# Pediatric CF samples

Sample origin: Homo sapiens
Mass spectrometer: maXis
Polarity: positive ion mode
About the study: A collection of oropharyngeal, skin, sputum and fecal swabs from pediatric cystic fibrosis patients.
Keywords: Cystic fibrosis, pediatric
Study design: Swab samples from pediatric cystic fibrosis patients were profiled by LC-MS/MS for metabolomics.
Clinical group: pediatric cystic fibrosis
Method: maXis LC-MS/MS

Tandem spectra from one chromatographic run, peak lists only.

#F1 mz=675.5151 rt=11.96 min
strong (>30%): 283.2617 337.1002 365.1334
medium (5-30%): 389.2222 675.5160
weak (<5%): 307.2680 311.2860 359.2163 395.2567 563.3930 673.5447

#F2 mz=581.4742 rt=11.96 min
strong (>30%): 262.2525 581.4778
medium (5-30%): 121.0934 121.1153 193.1482 223.0145 226.9415 228.2032 263.1131 263.2498 267.1536 281.2942 291.1791 293.6848 301.1732 323.1793 328.2456 365.1407 402.0566 579.4602 579.5144 579.6630

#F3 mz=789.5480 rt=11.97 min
strong (>30%): 445.2272 786.6026 787.5844 789.5488
medium (5-30%): 87.0630 99.0760 117.0939 223.0900 279.0809 297.0915 311.2922 329.2239 337.0993 341.2994 389.3627 445.1181 445.3596 491.3796 531.4242 721.6129 785.6120 786.5607

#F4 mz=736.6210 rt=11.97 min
strong (>30%): 255.2305
medium (5-30%): 135.1152 145.1046 180.0688 221.1847 224.1612 227.1476 256.2296 256.9689 284.2632 297.2711 301.2491 310.2795 337.1060 365.1236 451.2715 602.5079 669.5297 733.4724 733.5814 734.6342 736.6288

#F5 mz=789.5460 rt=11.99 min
strong (>30%): 785.6092 786.6015 787.5771 789.5571
medium (5-30%): 223.2067 227.1377 235.0909 235.1573 291.1839 291.2097 293.2082 297.0949 298.0964 319.1939 414.2976 445.2291 446.2446 569.4485 617.4126 677.4288 720.6019 765.5047

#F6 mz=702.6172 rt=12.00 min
strong (>30%): 309.2791 365.1336 699.5560
medium (5-30%): 122.1009 133.0834 162.0093 187.1397 199.1261 207.1328 222.1161 223.1413 282.2627 283.2599 299.0587 310.2764 311.2905 347.2975 391.3259 397.3889 431.3380 523.2899 700.8073

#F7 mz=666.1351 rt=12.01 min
strong (>30%): 117.0873 175.1294 186.1193 233.1720 273.1836 389.2498 447.2926 505.3336 563.3759 621.4191 663.5531 664.5569
medium (5-30%): 115.0727 157.1180 215.1421 291.2137 313.1962 380.2459 409.2621 438.2870 467.3093 506.3371

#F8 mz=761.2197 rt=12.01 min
strong (>30%): 117.0874 157.1192 175.1297 186.1219 215.1418 233.1737 291.2158 447.2894 467.3035 505.3310 737.5037 759.5922
medium (5-30%): 158.1237 371.2376 371.7370 445.2316 445.2892 496.3212 554.3622 563.3779 674.4918 679.4683

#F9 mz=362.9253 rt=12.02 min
strong (>30%): 105.0304 106.0352 163.0725 243.0941
medium (5-30%): 90.9690 158.9646 164.0745 165.0802 180.9532 226.9447 360.3751 361.1354 361.1910 361.2823

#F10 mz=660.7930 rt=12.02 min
strong (>30%): 117.0873 309.2761
medium (5-30%): 115.0703 133.0804 157.1199 175.1301 215.1595 233.1721 291.2157 310.2774 311.2921 349.2541 367.2708 389.2482 407.3003 429.2772 447.2921 505.3323 506.3387 563.3766 564.3815 621.4247

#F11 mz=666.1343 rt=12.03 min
strong (>30%): 117.0878 175.1294 186.1207 215.1429 233.1725 244.1630 389.2487 438.2826 447.2921 505.3332 563.3735 621.4154 663.5547 664.5554
medium (5-30%): 157.1186 291.2141 331.2101 365.1329 380.2465 409.2664 467.3058 496.3267

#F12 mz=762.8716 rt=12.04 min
strong (>30%): 115.0695 157.1180 175.1314 233.1719 273.1870 349.2598 389.2498 447.2913 505.3335 563.3701 679.4631 737.4994
medium (5-30%): 99.0757 117.0871 186.1213 313.1926 407.2946 409.2672 438.2875 467.8059 525.8512 621.4175
